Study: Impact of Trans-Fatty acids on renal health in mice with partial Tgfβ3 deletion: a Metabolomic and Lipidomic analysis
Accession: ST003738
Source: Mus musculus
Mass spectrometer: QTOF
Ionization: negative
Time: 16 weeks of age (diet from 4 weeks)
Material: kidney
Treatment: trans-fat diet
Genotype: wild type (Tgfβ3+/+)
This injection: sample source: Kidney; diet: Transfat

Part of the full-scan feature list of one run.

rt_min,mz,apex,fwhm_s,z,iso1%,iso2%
16.14,1043.673,9.3e2,14,-,-,-
16.16,893.087,1.2e3,203,-,-,-
16.16,151.923,1.1e3,42,-,-,-
16.16,1015.545,9.7e2,36,-,-,-
16.19,1005.053,3.1e3,11,2,110,-
16.19,894.083,1.2e3,228,-,-,-
16.19,131.951,1.0e3,12,-,-,-
16.21,1028.057,1.4e3,11,2,100,-
16.21,974.567,1.3e3,33,-,-,-
16.22,727.474,2.1e3,18,-,-,-
16.22,96.939,1.1e3,37,-,-,-
16.22,950.155,1.0e3,117,-,-,-
16.24,853.644,1.8e3,42,-,-,-
16.24,758.419,1.2e3,24,-,-,-
16.26,764.368,2.2e3,22,-,-,-
16.26,806.428,1.2e3,9,-,-,-
16.26,968.556,1.1e3,56,-,-,-
16.26,786.368,1.0e3,9,-,-,-
16.26,86.954,9.5e2,24,-,-,-
16.27,913.579,1.9e3,21,1,58,-
16.27,777.474,1.3e3,11,-,-,-
16.27,739.496,1.1e3,18,-,-,-
16.27,98.938,1.0e3,10,-,-,-
16.27,255.941,9.9e2,33,-,-,-
16.29,773.401,2.3e3,20,-,-,-
16.29,890.593,1.3e3,37,-,-,-
16.29,768.448,1.1e3,15,-,-,-
16.31,782.426,2.8e3,21,1,58,-
16.31,765.370,1.2e3,17,-,-,-
16.31,762.544,1.1e3,29,-,-,-
16.31,728.479,1.0e3,14,-,-,-
16.32,762.369,2.9e3,23,1,57,-
16.32,826.640,1.5e3,16,-,-,-
16.32,226.966,1.1e3,12,-,-,-
16.34,1152.762,2.8e3,11,1,73,29
16.36,774.398,2.2e3,22,1,47,-
16.37,813.549,3.0e3,36,-,-,-
16.37,871.609,1.5e3,18,-,-,-
16.37,888.581,9.5e2,10,-,-,-
16.39,210.949,1.1e3,25,-,-,-
16.39,905.497,9.7e2,16,-,-,-
16.41,861.557,1.2e3,16,-,-,-
16.41,936.527,1.1e3,42,-,-,-
16.41,987.459,9.6e2,14,-,-,-
16.42,919.467,2.5e3,20,-,-,-
16.42,946.586,2.4e3,16,1,52,-
16.42,860.542,2.3e3,16,-,-,-
16.42,922.483,1.2e3,26,-,-,-
16.42,150.962,1.1e3,108,-,-,-
16.44,910.518,2.8e3,20,1,55,33
16.46,920.472,3.1e3,17,1,57,-
16.46,978.513,1.5e3,29,1,66,-
16.46,795.553,1.1e3,8,-,-,-
16.46,904.505,1.1e3,17,-,-,-
16.46,330.952,9.8e2,11,-,-,-
16.46,876.583,9.6e2,18,-,-,-
16.46,123.005,9.5e2,17,-,-,-
16.47,988.461,1.6e3,15,-,-,-
16.47,889.579,1.3e3,37,-,-,-
16.47,281.985,1.2e3,15,-,-,-
16.47,888.605,9.9e2,10,-,-,-
16.49,780.560,3.0e3,21,1,54,31
16.49,874.578,1.7e3,23,-,-,-
16.52,662.573,2.7e3,14,1,44,-
16.52,1178.780,1.0e3,10,-,-,-
16.52,207.975,9.7e2,52,-,-,-
16.54,924.590,1.7e3,42,-,-,-
16.54,184.878,9.6e2,34,-,-,-
16.56,846.666,2.3e3,13,1,61,-
16.56,970.099,1.3e3,123,-,-,-
16.57,158.892,1.3e3,92,-,-,-
16.57,730.573,1.2e3,41,-,-,-
16.57,937.479,1.0e3,12,-,-,-
16.59,896.473,3.2e3,17,-,-,-
16.59,886.523,2.5e3,19,-,-,-
16.59,820.544,1.5e3,29,-,-,-
16.59,887.544,1.5e3,18,1,56,-
16.59,904.600,1.3e3,5,-,-,-
16.59,761.491,9.8e2,13,-,-,-
16.61,201.896,1.7e3,64,-,-,-
16.61,954.509,1.2e3,20,1,75,-
16.61,880.510,1.1e3,16,-,-,-
16.61,852.655,1.1e3,26,-,-,-
16.61,963.459,1.0e3,14,-,-,-
16.62,895.468,2.9e3,15,-,-,-
16.62,859.589,2.3e3,47,-,-,-
16.62,990.709,1.6e3,17,1,61,-
16.62,858.524,1.1e3,33,-,-,-
16.64,897.476,1.6e3,19,1,77,-
16.64,964.463,1.5e3,22,-,-,-
16.66,926.571,1.3e3,47,-,-,-
16.66,795.540,1.2e3,9,-,-,-
16.67,96.939,1.3e3,17,-,-,-
16.67,142.993,1.2e3,34,-,-,-
16.67,738.370,1.2e3,13,-,-,-
16.69,728.554,3.1e3,28,-,-,-
16.71,746.562,2.2e3,19,1,46,-
16.71,188.948,1.2e3,65,-,-,-
16.72,874.597,1.9e3,13,1,52,-
16.72,729.475,1.6e3,14,-,-,-
